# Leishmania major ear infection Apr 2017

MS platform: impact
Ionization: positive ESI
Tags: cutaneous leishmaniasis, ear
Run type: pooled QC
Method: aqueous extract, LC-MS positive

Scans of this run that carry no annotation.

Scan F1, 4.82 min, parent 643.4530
mz,intensity
79.0616,13
81.0785,16
91.0615,8
95.0924,16
105.0744,7
109.1071,15
121.1060,9
176.9971,9
264.2717,13
283.0201,14
333.2062,16
389.2313,9
463.2233,12
643.4556,100

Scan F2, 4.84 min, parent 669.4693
mz,intensity
79.0595,13
81.0783,8
93.0770,10
95.0912,10
105.0768,9
119.0916,9
121.1076,14
125.1029,12
227.1319,14
236.2407,8
333.2059,26
339.2987,14
615.5042,9
669.4698,100

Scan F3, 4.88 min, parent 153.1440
mz,intensity
96.0858,13
108.0865,8
110.0790,9
124.9823,4
125.1110,14
153.1436,100

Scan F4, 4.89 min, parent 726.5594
mz,intensity
83.0939,11
86.1032,76
125.0060,16
146.9871,44
184.0776,100
185.0826,19
542.4904,61
543.4938,16
666.4837,36
667.4866,17
685.4384,73
686.4422,30
687.4354,10
726.5589,15

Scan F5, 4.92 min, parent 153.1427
mz,intensity
124.0659,6
125.1110,12
153.1433,100

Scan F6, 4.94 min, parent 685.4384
mz,intensity
81.0789,7
91.0606,13
109.1068,18
119.0930,8
121.0708,7
149.1383,7
184.0760,47
240.9863,10
250.2554,13
327.0807,12
328.0872,8
384.1509,10
493.3914,10
685.4370,100

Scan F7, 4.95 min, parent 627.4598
mz,intensity
81.0782,11
91.0633,7
93.0747,6
95.0926,11
107.0913,5
117.0754,6
121.1084,9
184.0789,6
225.0428,8
265.2807,9
283.0311,9
317.2148,12
355.0797,6
627.4608,100

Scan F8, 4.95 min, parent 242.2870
mz,intensity
77.0108,11
106.0748,10
111.0459,11
113.0229,53
127.0406,9
129.0280,13
129.0515,100
131.0336,19
144.0536,7
145.0447,18
147.0444,23
162.1069,10
223.1619,9
242.2880,30

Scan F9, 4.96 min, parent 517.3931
mz,intensity
180.9839,19
194.9991,30
196.9797,19
197.0158,98
198.9948,54
210.9946,19
213.0108,100
214.9904,49
217.0040,28
229.0043,88
231.0176,20
232.9995,51
247.0161,64
517.3906,22

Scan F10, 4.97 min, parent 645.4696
mz,intensity
79.0602,8
81.0747,6
91.0634,6
95.0915,8
109.1077,9
197.0151,8
264.2727,34
283.0212,13
333.2058,17
389.2349,8
463.2247,6
643.2865,14
643.4547,10
645.4734,100

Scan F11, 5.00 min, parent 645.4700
mz,intensity
81.0765,38
83.0920,11
93.0763,11
95.0926,14
195.0115,8
264.2718,47
265.2706,13
283.0188,17
333.2066,16
337.2748,10
389.2351,14
643.2869,40
643.4556,22
645.4694,100

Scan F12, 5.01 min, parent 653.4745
mz,intensity
79.0604,10
81.0783,7
83.0943,9
87.0508,11
93.0771,8
107.0897,7
109.1073,6
264.2749,13
265.2738,9
317.2124,19
337.2744,7
373.2356,6
651.4684,7
653.4753,100

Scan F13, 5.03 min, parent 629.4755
mz,intensity
81.0771,13
91.0599,7
93.0760,6
95.0910,5
107.0925,7
121.1096,9
225.0482,13
291.1905,5
293.2196,6
299.0628,6
317.2067,7
319.2280,14
627.4600,21
629.4790,100

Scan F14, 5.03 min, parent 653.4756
mz,intensity
79.0619,7
81.0768,7
82.0715,6
93.0757,7
97.1137,6
108.0971,5
109.1083,7
121.1096,6
264.2705,11
265.2804,8
317.2128,9
339.2851,8
373.2427,19
653.4760,100

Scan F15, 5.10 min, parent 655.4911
mz,intensity
79.0610,8
81.0405,5
95.0930,7
125.1032,5
151.1174,5
317.2089,8
318.2144,7
319.2270,5
335.2572,6
373.2326,10
374.2419,7
375.2515,5
653.4744,22
655.4935,100

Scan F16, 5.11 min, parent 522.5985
mz,intensity
86.1019,10
88.0450,23
98.9899,20
184.0773,20
198.0166,9
199.0104,8
200.9922,13
231.0003,12
234.9991,12
238.2615,9
250.2547,11
339.2929,13
519.4039,10
522.5974,100

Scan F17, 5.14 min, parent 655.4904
mz,intensity
79.0616,6
81.0779,6
93.0758,7
95.0580,3
107.0915,3
109.1080,6
119.0917,3
317.2098,29
318.2147,5
339.2898,3
351.2495,3
373.2376,6
653.4793,6
655.4920,100

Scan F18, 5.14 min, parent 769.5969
mz,intensity
79.0619,5
81.0762,6
83.0925,5
86.1037,31
93.0769,4
95.0934,4
109.1067,5
125.0068,19
146.9876,7
184.0772,100
185.0783,6
709.5153,6
769.5925,13

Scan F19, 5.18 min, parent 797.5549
mz,intensity
81.0777,20
83.0932,15
86.1022,30
87.0516,10
91.0622,7
93.0759,9
95.0903,9
109.1048,17
125.0058,22
147.1213,9
184.0769,100
333.2051,8
795.6066,11
797.5544,34

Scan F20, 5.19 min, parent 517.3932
mz,intensity
179.0044,23
180.9870,31
195.0012,33
197.0160,100
198.9954,39
210.9943,25
213.0103,100
214.0091,19
214.9888,37
217.0020,26
229.0038,79
231.0179,31
233.0013,26
247.0145,62

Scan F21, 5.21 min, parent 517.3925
mz,intensity
179.0033,20
194.9979,22
197.0166,72
198.9950,34
210.9931,13
213.0111,100
214.9917,34
217.0062,16
229.0043,76
230.0043,12
231.0182,16
232.9994,28
247.0174,32
517.3914,16

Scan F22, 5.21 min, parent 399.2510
mz,intensity
85.0377,39
103.0579,41
140.0149,49
158.0185,41
181.0370,44
210.9964,34
225.1200,51
226.0397,37
250.2633,51
259.1195,42
294.9708,47
299.1478,37
379.3193,41
397.4316,100

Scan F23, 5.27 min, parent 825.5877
mz,intensity
81.0770,32
83.0914,19
86.1034,10
93.0767,10
95.0562,9
95.0912,16
109.1070,20
184.0784,32
293.2116,9
294.2154,8
333.2029,15
543.3296,11
823.5704,27
825.5847,100

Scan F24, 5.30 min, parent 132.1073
mz,intensity
74.9449,7
83.0149,11
86.1033,37
90.9545,13
93.0782,8
97.0173,100
98.0135,24
102.9612,11
106.0201,81
107.0172,60
116.0243,20
116.9780,16
118.9713,9
121.9745,7

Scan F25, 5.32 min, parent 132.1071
mz,intensity
74.9445,10
86.1037,100
87.0628,10
96.9799,9
97.0163,35
97.9976,14
98.0156,23
106.0226,26
107.0170,29
108.9172,5
115.9746,14
116.0223,9
116.9775,32
119.9657,17

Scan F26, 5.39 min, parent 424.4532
mz,intensity
75.0731,3
81.0765,3
87.0791,3
88.0841,11
102.0974,8
121.1116,3
172.0592,4
172.1750,12
200.2009,6
201.2071,6
221.0052,4
228.2302,5
422.2415,3
424.4529,100

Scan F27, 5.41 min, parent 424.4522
mz,intensity
88.0818,9
91.0593,3
102.0975,8
121.1018,3
140.8197,4
172.1765,12
200.2051,15
208.1520,4
256.2709,4
284.3003,4
303.2560,3
322.1536,3
422.2419,6
424.4529,100

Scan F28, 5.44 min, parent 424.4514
mz,intensity
88.0796,12
116.1163,10
133.0064,7
137.0700,9
172.1682,14
200.1660,6
200.2027,12
201.2097,13
221.2069,7
256.2729,12
270.2528,7
302.1855,10
422.2399,7
424.4511,100

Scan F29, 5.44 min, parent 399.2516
mz,intensity
85.0380,51
98.9900,85
131.0044,100
143.9834,69
152.0038,54
184.0706,51
188.9921,59
198.9688,49
211.1133,87
244.1220,54
282.3138,51
316.1734,54
320.2245,59
338.8661,56

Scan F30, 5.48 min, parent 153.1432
mz,intensity
95.0654,4
96.0929,5
111.0999,11
125.1128,9
136.1062,3
137.1095,3
153.1432,100

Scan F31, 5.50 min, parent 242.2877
mz,intensity
95.0217,14
111.0438,10
113.0237,51
114.0235,12
115.0174,12
129.0527,83
130.0432,8
131.0298,20
132.0320,11
133.0260,17
145.0487,14
147.0438,14
224.1678,9
242.2877,100

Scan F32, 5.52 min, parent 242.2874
mz,intensity
79.0277,11
111.0423,26
113.0217,35
115.0203,8
127.0394,15
129.0531,100
131.0303,12
145.0489,13
147.0439,10
156.0608,8
175.0408,7
177.0424,8
223.1708,18
242.2865,94

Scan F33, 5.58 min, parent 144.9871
mz,intensity
121.9717,100
123.9703,25
131.9671,16

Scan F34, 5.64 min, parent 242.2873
mz,intensity
77.0463,7
85.1086,7
95.0212,11
111.0444,9
113.0238,56
129.0537,92
130.0546,10
131.0299,8
131.0492,7
133.0298,15
142.0366,7
147.0438,10
223.1626,17
242.2898,100

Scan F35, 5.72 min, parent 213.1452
mz,intensity
95.0220,15
95.0594,9
111.0448,11
113.0224,27
119.0662,9
125.0792,7
129.0544,100
129.9996,11
132.0704,9
145.0472,19
174.0920,7
186.0869,6
195.1308,6
213.1442,14

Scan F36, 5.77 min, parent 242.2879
mz,intensity
77.0138,11
95.0238,23
111.0440,25
113.0213,33
129.0537,56
131.0323,11
131.0594,9
139.0396,8
145.0488,10
147.0506,12
166.0962,9
185.1095,15
223.1610,15
242.2895,100

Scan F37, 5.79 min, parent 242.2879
mz,intensity
77.0084,6
95.0136,5
111.0172,6
113.0215,17
114.0238,5
115.0126,12
120.0286,7
129.0534,100
130.0539,13
145.0461,18
146.0466,6
148.9997,10
205.1258,7
242.2885,62

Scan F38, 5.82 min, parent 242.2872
mz,intensity
78.0137,10
113.0208,48
115.0139,15
124.0885,11
129.0522,68
131.0293,16
139.1605,13
145.0459,12
146.0079,14
147.0475,20
176.0700,14
205.1172,12
225.1293,12
242.2894,100

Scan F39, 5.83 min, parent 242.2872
mz,intensity
76.0318,9
85.1072,14
111.0450,7
113.0224,39
120.0313,7
127.0390,15
129.0533,90
130.0513,22
131.0506,14
145.0482,36
147.0500,16
174.0114,8
223.1611,14
242.2848,100

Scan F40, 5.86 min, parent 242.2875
mz,intensity
82.0613,8
85.1094,7
113.0221,62
114.0221,9
115.0160,9
115.0414,8
129.0520,83
145.0460,22
205.1170,8
214.1031,10
223.1642,20
224.1706,14
225.1401,8
242.2852,100

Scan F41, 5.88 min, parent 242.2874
mz,intensity
85.1092,12
95.0195,9
108.0604,9
113.0216,38
114.0267,13
127.0349,10
129.0522,100
133.0261,9
142.0524,11
145.0478,29
181.0919,10
223.0539,11
223.1630,14
242.2872,73

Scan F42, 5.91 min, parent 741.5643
mz,intensity
81.0780,17
83.0917,18
85.1071,11
86.1035,56
87.0520,11
95.0910,26
109.1086,14
125.0056,15
184.0781,100
487.3415,19
489.3550,9
548.4795,9
739.5534,20
741.5630,83

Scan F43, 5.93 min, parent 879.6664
mz,intensity
79.0615,22
81.0761,34
83.0932,34
93.0764,32
95.0922,42
107.0925,21
109.1062,40
121.1067,24
123.1237,15
125.1010,14
131.0917,16
333.2053,29
625.4459,28
879.6693,100

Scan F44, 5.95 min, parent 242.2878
mz,intensity
77.0129,7
95.0962,10
102.0431,7
113.0234,36
129.0544,63
130.0524,7
131.0272,6
145.0470,10
146.0485,7
147.0325,6
171.0774,6
178.0859,5
207.1327,7
242.2885,100

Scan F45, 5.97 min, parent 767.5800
mz,intensity
81.0776,13
83.0904,5
85.0727,6
86.1032,16
95.0922,6
107.0925,5
109.1079,18
125.0036,13
184.0773,100
185.0815,7
493.3889,7
764.1917,5
764.5885,6
767.5770,39

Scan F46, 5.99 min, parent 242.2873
mz,intensity
98.0185,7
105.0709,8
113.0220,46
114.0213,7
124.1226,7
127.0389,12
129.0538,66
130.0631,9
131.0304,7
147.0437,11
169.0441,10
207.1332,10
225.1683,7
242.2893,100

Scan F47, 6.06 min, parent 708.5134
mz,intensity
86.1029,38
184.0770,83
251.0505,34
327.0798,96
383.1413,74
439.2057,64
440.2108,24
495.2686,100
496.2704,30
551.3272,80
552.3313,24
607.3950,71
663.4507,39
664.4654,23

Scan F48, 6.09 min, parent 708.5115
mz,intensity
86.1044,37
125.0051,21
147.1199,29
184.0769,94
251.0504,44
327.0803,100
383.1440,94
384.1437,22
439.2037,52
495.2688,73
496.2658,29
551.3309,40
607.3895,46
663.4534,30

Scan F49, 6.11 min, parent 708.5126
mz,intensity
86.1039,30
184.0771,98
251.0497,29
327.0812,63
383.1399,62
439.2050,87
440.2075,26
495.2655,100
496.2696,36
517.3909,33
551.3278,58
607.3887,41
608.3959,28
663.4525,32

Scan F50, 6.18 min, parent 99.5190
mz,intensity
92.9580,6
97.0181,100
98.0149,14

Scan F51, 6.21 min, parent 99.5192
mz,intensity
74.9442,26
88.0112,34
88.0277,6
89.9575,6
90.9573,5
92.9558,4
94.9508,9
97.0011,16
97.0159,100
97.9904,5
98.0144,21

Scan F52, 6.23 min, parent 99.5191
mz,intensity
84.9525,7
85.9501,4
86.0320,5
88.0112,21
88.0353,8
92.9562,9
94.9508,4
96.0083,4
97.0163,100
97.1331,4
98.0123,20

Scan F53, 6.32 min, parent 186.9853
mz,intensity
84.9671,43
93.0807,9
104.9602,11
118.9739,100
119.9139,10
119.9840,19
120.9859,17
129.9765,9
135.9942,12
136.9845,12
170.9715,11
172.9748,11
176.9491,9
181.9728,10

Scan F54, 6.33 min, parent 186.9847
mz,intensity
84.9684,41
92.9507,11
95.0862,11
95.9572,17
116.9767,20
117.9793,26
118.9726,100
119.9751,20
122.9379,11
128.9696,20
136.9836,14
150.9459,15
168.9528,18
179.9723,13

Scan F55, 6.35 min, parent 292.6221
mz,intensity
84.9671,17
118.9237,28
136.9359,42
145.0699,14
152.0041,17
154.9459,41
172.9565,51
185.0356,16
190.9662,100
208.9788,14
213.0904,15
228.9847,24
258.9256,19
267.9233,14

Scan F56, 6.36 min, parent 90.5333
mz,intensity
77.0268,33
79.0256,25
86.0241,30
88.0108,27
88.0322,100

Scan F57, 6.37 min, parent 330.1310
mz,intensity
79.0610,43
81.0789,56
91.0607,24
117.0749,19
118.9261,17
136.9356,68
154.9459,78
172.9569,52
190.9649,100
208.9750,41
210.9726,27
246.9137,20
261.0636,31
261.9434,16

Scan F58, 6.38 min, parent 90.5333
mz,intensity
78.8943,7
79.0273,11
87.1149,6
88.0314,100

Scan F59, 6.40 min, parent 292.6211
mz,intensity
81.0763,18
84.9672,12
118.9137,17
136.9376,48
149.0203,15
154.9478,39
159.0199,14
172.9564,33
190.8692,14
190.9642,100
192.9604,21
222.9368,18
228.9813,19
229.9897,15

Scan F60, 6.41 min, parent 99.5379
mz,intensity
74.9431,25
76.0062,11
76.9390,33
79.0255,18
87.0135,52
88.0104,64
88.0316,55
89.0096,29
90.9534,23
92.9559,11
96.0173,12
97.0163,100
97.0351,29
98.0171,35

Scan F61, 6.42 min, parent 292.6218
mz,intensity
84.9671,18
88.0474,22
118.9258,16
136.9374,37
154.9476,45
172.9576,40
188.9877,13
190.9658,100
192.9567,19
202.8669,13
230.9896,14
246.9936,13
253.9200,15
270.9306,16

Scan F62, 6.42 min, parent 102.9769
mz,intensity
77.9974,6
79.0248,17
88.0304,71
89.0303,9
93.9525,9
97.0354,100
99.0117,8

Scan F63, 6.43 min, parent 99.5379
mz,intensity
74.9450,13
87.0114,36
88.0120,8
88.0309,31
92.9160,11
92.9528,8
94.9505,7
96.0155,39
97.0172,100
98.0129,15

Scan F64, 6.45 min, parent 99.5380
mz,intensity
78.0545,8
86.8974,19
87.0111,100
87.0785,21
88.0110,77
88.0310,38
90.9540,38
91.9594,15
95.0362,8
95.0664,19
96.0127,29
97.0022,44
97.0155,56
97.0341,22

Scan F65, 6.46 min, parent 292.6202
mz,intensity
84.9653,20
88.0475,38
118.9274,24
130.0826,18
136.9378,36
154.9444,50
172.9589,100
190.9699,75
203.9707,14
210.9810,14
215.9070,17
242.9223,14
250.9109,15
276.9256,13

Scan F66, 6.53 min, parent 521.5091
mz,intensity
81.0776,26
86.1033,23
88.0458,77
95.0172,23
95.0916,38
98.9900,100
173.0275,40
231.9286,22
263.2442,20
321.9341,22
337.2761,43
339.2887,40
342.9252,19
421.4539,19

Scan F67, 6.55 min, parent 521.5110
mz,intensity
81.0793,31
83.0924,16
88.0470,94
95.0145,20
95.0925,39
98.9914,100
106.0562,21
155.0152,21
321.9330,28
337.2760,47
338.2766,30
339.2907,76
433.9444,19
445.4763,19

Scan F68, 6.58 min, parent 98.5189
mz,intensity
74.9480,4
80.0477,4
84.0101,13
86.0140,10
87.0121,36
88.0292,18
88.9589,15
90.9542,30
93.0184,8
96.0167,100

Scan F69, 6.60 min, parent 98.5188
mz,intensity
79.9856,11
86.0259,8
86.0835,4
87.0107,64
88.0131,9
89.9578,10
90.9546,43
91.9489,5
92.9550,6
95.9884,9
96.0159,100
97.0156,33

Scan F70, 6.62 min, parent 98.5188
mz,intensity
75.0044,5
84.0063,13
87.0123,100
87.1163,10
88.0118,11
88.9581,7
90.9542,28
96.0159,86
97.0157,11

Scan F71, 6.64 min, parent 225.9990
mz,intensity
84.9679,31
90.9553,28
98.9780,12
101.9557,16
102.9619,18
116.9753,19
118.9516,33
125.9732,12
131.9781,15
136.9519,11
163.9450,18
174.9887,100
184.9727,32
210.9234,28

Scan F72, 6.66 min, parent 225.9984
mz,intensity
90.9575,22
105.9418,14
116.9824,25
118.9524,12
153.9626,13
154.9616,13
156.9769,17
165.9189,12
174.9914,100
181.9526,25
184.9747,43
187.9572,13
193.0070,16
204.9526,12

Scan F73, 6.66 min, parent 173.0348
mz,intensity
79.0067,12
84.9654,28
97.0124,27
99.0093,28
107.9584,20
108.9307,15
119.9209,10
122.0245,100
126.9836,11
132.0072,32
148.0261,10
148.9792,12
150.0192,28
160.9131,10

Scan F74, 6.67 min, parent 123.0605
mz,intensity
78.0439,12
79.0033,11
79.0247,20
80.0577,100
81.0635,14
88.0268,17
90.9530,26
96.0487,20
97.0015,12
97.0349,23
99.0095,15
99.9535,27
117.9642,29
123.0635,76

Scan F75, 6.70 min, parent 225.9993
mz,intensity
74.9661,14
84.9717,15
113.9703,19
116.9784,17
116.9990,14
118.9473,33
136.9592,21
146.9664,20
156.9796,16
158.9893,22
174.9908,100
184.9738,54
186.9633,20
192.9956,27

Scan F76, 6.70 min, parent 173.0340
mz,intensity
80.9979,36
84.9674,43
88.0185,9
97.0128,40
99.0076,19
104.0167,33
117.0214,13
120.0323,13
122.0239,100
125.9642,41
127.0035,11
131.0170,9
132.0041,10
150.0191,13

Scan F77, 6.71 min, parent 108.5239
mz,intensity
84.0090,6
86.0141,4
87.0106,99
88.0120,9
90.9551,6
93.0203,6
95.0177,8
96.0156,100
97.0169,13
98.0136,5
99.9530,14
104.0031,5
106.0203,8

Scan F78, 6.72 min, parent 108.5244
mz,intensity
77.0076,4
84.0115,14
85.0093,5
86.0136,12
87.0109,60
90.9574,7
95.0182,26
96.0165,100
97.0146,8
98.0130,5
99.9549,15
105.0196,15
106.0212,7

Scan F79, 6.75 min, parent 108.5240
mz,intensity
85.9888,8
86.0135,15
87.0114,100
88.0051,15
88.9639,12
90.9546,9
94.0173,8
95.0215,12
96.0164,49
97.0150,12
99.9560,16
104.0015,10
105.0195,7
106.0212,8

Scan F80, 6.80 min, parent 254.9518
mz,intensity
84.9682,32
167.9210,27
168.9277,31
169.9376,53
176.9430,27
185.9297,43
186.9380,37
201.9245,49
203.9463,72
204.9522,47
212.9890,27
213.9279,28
234.9536,100
252.9561,47

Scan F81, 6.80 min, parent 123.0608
mz,intensity
77.0144,8
78.0416,16
80.0570,100
84.9671,12
88.0319,24
94.9953,8
96.0529,12
97.0309,10
99.9547,29
100.0166,8
106.0318,12
106.0761,8
114.9749,10
123.0589,54

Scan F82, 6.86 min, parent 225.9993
mz,intensity
84.9679,14
90.9568,14
108.9642,17
113.9684,16
114.9734,23
118.9485,22
122.9719,16
128.9396,14
131.9793,16
156.9798,14
158.9951,14
174.9912,88
181.9536,19
184.9732,100

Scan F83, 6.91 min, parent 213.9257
mz,intensity
84.9671,100
92.9115,13
102.9768,24
117.0541,8
120.9872,13
122.9807,9
158.9363,8
162.9101,7
164.9592,7
186.9441,12
191.9452,10
201.9230,10
203.9431,20
204.9251,9

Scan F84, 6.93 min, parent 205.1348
mz,intensity
84.9652,81
88.9597,10
95.0221,12
102.9762,30
104.9634,10
117.9836,10
120.9827,10
125.0023,11
138.9961,17
156.9822,21
158.9977,11
174.9898,100
184.9731,16
201.9698,10

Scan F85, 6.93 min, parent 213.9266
mz,intensity
84.9670,100
102.9761,33
138.9983,10
142.9848,10
152.9865,7
157.1427,6
169.0640,6
169.9361,11
173.0925,6
186.9356,13
194.9557,9
196.0212,6
203.9415,10
204.9449,15

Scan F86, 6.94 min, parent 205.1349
mz,intensity
84.9665,100
90.9562,19
91.9623,10
97.0130,14
136.9546,14
158.0414,10
158.9947,16
161.9344,11
174.9910,26
178.9519,10
186.9643,12
194.1104,10
201.9532,13
205.1371,13

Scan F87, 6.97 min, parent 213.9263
mz,intensity
84.9665,100
85.9706,8
102.9782,26
120.9855,17
124.0590,7
136.9553,6
144.0027,14
144.9848,10
145.0735,7
151.9766,7
174.9887,9
183.0182,10
185.9334,6
193.9579,8

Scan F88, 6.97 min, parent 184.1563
mz,intensity
84.9682,22
90.9551,59
97.9742,100
108.9604,21
113.9693,87
115.9838,24
116.9804,21
117.9822,19
131.9803,85
136.9583,68
141.9626,21
142.9939,27
159.9760,47
174.9888,21

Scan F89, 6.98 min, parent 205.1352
mz,intensity
80.9522,14
84.9658,100
90.9553,19
102.9756,20
126.9831,18
131.9860,13
136.9586,18
140.8362,12
140.9895,12
174.9890,83
184.9729,38
197.9401,15
198.9648,13
205.1353,34

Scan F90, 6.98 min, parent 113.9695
mz,intensity
90.0072,8
90.9544,100
99.0096,4
100.9510,4
108.9639,36
109.0170,4

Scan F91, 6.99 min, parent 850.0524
mz,intensity
183.9597,11
245.9399,22
299.9344,11
317.9394,8
319.9439,8
359.9435,10
451.9530,10
523.9512,8
563.9703,10
655.9787,8
675.9797,16
807.9967,100
808.9980,19
850.0473,10

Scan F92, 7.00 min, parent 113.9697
mz,intensity
90.9552,100
99.0118,4
100.9497,18
108.9639,48

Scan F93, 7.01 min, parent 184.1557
mz,intensity
74.9601,46
90.9547,53
97.9754,100
105.9420,15
108.9657,25
113.9695,87
115.9850,22
116.9773,23
118.9487,21
131.9786,100
136.9597,27
142.9901,39
159.9737,16
174.9878,34

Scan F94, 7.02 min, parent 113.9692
mz,intensity
90.9545,100
100.9494,27
108.9635,50
